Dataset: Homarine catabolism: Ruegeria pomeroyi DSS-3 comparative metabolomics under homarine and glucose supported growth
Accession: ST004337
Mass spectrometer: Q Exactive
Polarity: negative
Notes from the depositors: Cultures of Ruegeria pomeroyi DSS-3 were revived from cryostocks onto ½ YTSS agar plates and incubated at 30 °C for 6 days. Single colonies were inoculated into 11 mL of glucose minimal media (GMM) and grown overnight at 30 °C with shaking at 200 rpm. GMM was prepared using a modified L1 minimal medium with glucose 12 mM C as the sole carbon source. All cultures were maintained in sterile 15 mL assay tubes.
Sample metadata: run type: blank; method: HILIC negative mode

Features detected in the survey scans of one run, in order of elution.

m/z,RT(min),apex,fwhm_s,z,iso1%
134.981,22.35,3.3e4,10,-,-
80.011,22.37,5.1e4,76,-,-
181.072,22.37,3.5e4,16,-,-
214.081,22.40,9.1e4,7,-,-
95.060,22.40,5.1e4,29,-,-
185.046,22.40,4.3e4,12,-,-
167.057,22.41,5.5e4,16,-,-
158.071,22.41,4.6e4,22,-,-
143.070,22.41,3.5e4,15,-,-
107.037,22.43,5.9e4,7,-,-
225.089,22.43,5.8e4,46,-,-
217.073,22.43,5.8e4,11,-,-
83.032,22.43,3.8e4,22,-,-
158.908,22.43,3.7e4,7,-,-
134.960,22.46,4.3e4,27,-,-
61.007,22.48,4.9e4,13,-,-
176.057,22.48,4.8e4,38,-,-
96.044,22.48,4.1e4,24,-,-
243.100,22.48,3.7e4,8,-,-
165.018,22.49,3.6e4,9,-,-
135.038,22.49,3.6e4,6,-,-
199.170,22.51,6.3e4,17,-,-
207.088,22.52,5.3e4,44,-,-
103.039,22.52,3.8e4,18,-,-
227.201,22.52,3.7e4,9,-,-
61.027,22.56,4.5e4,14,-,-
125.071,22.56,3.5e4,8,-,-
61.002,22.57,1.7e5,8,-,-
61.015,22.57,9.7e4,13,-,-
61.027,22.57,4.9e4,21,-,-
256.946,22.57,3.4e4,6,-,-
116.958,22.57,3.4e4,8,-,-
144.974,22.59,5.0e4,10,-,-
128.009,22.59,3.8e4,17,-,-
196.062,22.60,5.8e4,27,-,-
237.124,22.62,5.0e4,26,-,-
78.958,22.62,4.3e4,27,-,-
188.939,22.62,3.8e4,9,-,-
255.100,22.64,4.7e4,5,-,-
242.104,22.64,4.6e4,5,-,-
215.068,22.64,4.2e4,18,-,-
180.041,22.64,3.9e4,8,-,-
206.952,22.64,3.6e4,15,-,-
122.071,22.65,5.0e4,21,-,-
213.089,22.65,4.9e4,7,-,-
102.018,22.65,4.6e4,18,-,-
96.984,22.65,4.0e4,11,-,-
61.015,22.67,7.7e4,35,-,-
61.009,22.67,5.3e4,16,-,-
103.039,22.67,3.9e4,9,-,-
84.989,22.68,6.5e4,48,-,-
173.957,22.68,4.7e4,40,-,-
107.043,22.71,2.3e5,112,-,-
185.046,22.71,5.1e4,7,-,-
158.071,22.71,4.7e4,13,-,-
160.909,22.75,5.0e4,37,-,-
244.084,22.75,4.6e4,32,-,-
119.035,22.75,4.3e4,6,-,-
176.065,22.75,3.7e4,8,-,-
98.948,22.76,5.1e4,13,-,-
84.044,22.76,4.5e4,14,-,-
61.017,22.78,9.7e4,5,-,-
134.981,22.78,5.6e4,23,-,-
230.104,22.78,4.9e4,34,-,-
122.024,22.78,4.1e4,8,-,-
98.023,22.79,3.3e5,121,-,-
122.966,22.79,6.3e4,23,-,-
96.959,22.82,2.1e5,45,-,-
88.003,22.82,1.7e5,45,-,-
228.070,22.82,3.6e4,7,-,-
144.974,22.84,4.2e4,20,-,-
154.959,22.87,4.4e4,23,-,-
61.027,22.87,4.2e4,6,-,-
143.070,22.87,3.5e4,6,-,-
158.908,22.90,4.5e4,21,-,-
136.014,22.93,4.7e4,35,-,-
99.019,22.95,2.8e5,38,-,-
108.055,22.95,1.0e5,14,-,-
66.008,22.97,3.4e5,19,-,-
61.016,22.98,5.9e4,7,-,-
215.068,23.00,3.7e4,11,-,-
214.081,23.01,1.1e5,13,-,-
222.929,23.03,5.2e4,9,-,-
134.960,23.03,4.7e4,21,-,-
152.983,23.03,3.8e4,10,-,-
139.050,23.04,3.4e5,8,-,-
100.003,23.04,1.6e5,16,-,-
109.003,23.04,7.8e4,15,-,-
93.044,23.04,7.0e4,16,-,-
214.933,23.04,6.7e4,42,-,-
199.073,23.04,5.9e4,4,-,-
80.010,23.04,4.9e4,8,-,-
122.043,23.04,4.9e4,14,-,-
248.079,23.04,4.6e4,8,-,-
146.046,23.04,4.5e4,8,-,-
218.104,23.04,4.2e4,12,-,-
93.019,23.04,4.0e4,12,-,-
152.082,23.04,3.8e4,7,-,-
134.043,23.04,3.5e4,7,-,-
134.981,23.07,6.2e4,12,-,-
155.035,23.09,3.4e4,7,-,-
63.999,23.11,8.3e4,92,-,-
406.902,23.11,5.9e4,37,-,-
61.009,23.11,5.0e4,8,-,-
197.067,23.11,4.6e4,8,-,-
178.073,23.11,4.6e4,7,-,-
100.998,23.11,4.1e4,7,-,-
91.021,23.12,1.7e5,249,-,-
61.009,23.12,7.6e4,21,-,-
129.055,23.12,6.7e4,41,-,-
226.803,23.12,6.4e4,91,-,-
61.026,23.12,6.0e4,61,-,-
123.940,23.12,3.6e4,5,-,-
61.004,23.14,6.8e4,22,-,-
148.062,23.14,5.5e4,15,-,-
132.983,23.15,1.8e5,70,-,-
61.036,23.15,1.1e5,22,-,-
242.104,23.17,5.8e4,9,-,-
272.924,23.17,5.6e4,25,-,-
116.958,23.17,4.4e4,17,-,-
199.170,23.17,4.1e4,10,-,-
148.961,23.18,2.3e5,51,-,-
140.964,23.18,1.6e5,108,-,-
188.954,23.18,1.0e5,34,-,-
121.028,23.18,1.0e5,63,-,-
246.930,23.18,6.0e4,16,-,-
256.890,23.18,5.2e4,43,-,-
156.942,23.20,1.9e5,190,-,-
61.998,23.20,1.0e5,20,-,-
200.094,23.20,6.7e4,44,-,-
61.017,23.23,1.1e5,20,-,-
151.070,23.23,5.8e4,10,-,-
171.138,23.23,5.5e4,7,-,-
162.959,23.23,5.5e4,11,-,-
198.078,23.25,1.3e5,32,-,-
103.039,23.25,5.0e4,26,-,-
108.032,23.25,4.8e4,6,-,-
206.056,23.26,4.8e4,11,-,-
148.014,23.26,4.3e4,9,-,-
314.881,23.26,3.6e4,6,-,-
242.068,23.28,6.5e4,20,-,-
328.925,23.28,6.4e4,33,-,-
134.960,23.28,5.5e4,6,-,-
144.974,23.29,5.9e4,18,-,-
126.066,23.31,5.2e4,9,-,-
262.094,23.31,4.7e4,8,-,-
123.938,23.31,4.1e4,11,-,-
61.016,23.33,9.5e4,7,-,-
107.037,23.33,7.6e4,31,-,-
163.070,23.33,6.6e4,11,-,-
219.052,23.33,5.0e4,10,-,-
131.043,23.33,5.0e4,7,-,-
259.095,23.34,7.0e4,5,-,-
110.037,23.34,5.7e4,8,-,-
406.902,23.34,5.5e4,8,-,-
242.105,23.34,5.5e4,10,-,-
151.014,23.34,4.2e4,9,-,-
133.984,23.34,4.2e4,7,-,-
130.013,23.34,4.1e4,7,-,-
106.016,23.36,7.4e4,6,-,-
122.071,23.36,7.0e4,31,-,-
222.930,23.36,5.0e4,8,-,-
132.030,23.36,4.9e4,10,-,-
238.948,23.37,6.2e4,54,-,-
78.958,23.37,5.9e4,41,-,-
143.070,23.37,4.2e4,8,-,-
61.017,23.39,1.3e5,18,-,-
206.952,23.39,8.0e4,36,-,-
222.914,23.40,9.3e4,14,-,-
119.043,23.40,5.9e4,12,-,-
136.949,23.40,4.9e4,8,-,-
188.093,23.40,4.8e4,10,-,-
240.089,23.43,6.0e4,16,-,-
84.044,23.43,5.4e4,15,-,-
121.059,23.43,4.7e4,15,-,-
280.905,23.45,8.0e4,13,-,-
107.060,23.45,5.9e4,10,-,-
169.051,23.47,9.5e4,27,-,-
225.089,23.47,6.9e4,35,-,-
145.040,23.47,6.6e4,17,-,-
229.073,23.47,5.3e4,12,-,-
120.032,23.47,4.7e4,7,-,-
176.065,23.48,8.5e4,10,-,-
255.100,23.48,7.4e4,9,-,-
160.909,23.48,6.8e4,13,-,-
108.032,23.48,5.2e4,9,-,-
100.984,23.50,1.9e5,215,-,-
204.077,23.50,4.8e4,12,-,-
116.927,23.51,1.3e5,26,-,-
158.071,23.51,6.7e4,15,-,-
258.100,23.51,5.7e4,8,-,-
143.035,23.53,9.3e4,15,-,-
61.115,23.56,2.5e5,42,-,-
146.071,23.56,2.2e5,32,-,-
133.059,23.56,1.8e5,42,-,-
139.061,23.56,1.2e5,16,-,-
200.094,23.56,1.0e5,9,-,-
121.059,23.56,8.6e4,7,-,-
186.067,23.56,6.7e4,18,-,-
93.019,23.58,1.7e5,19,-,-
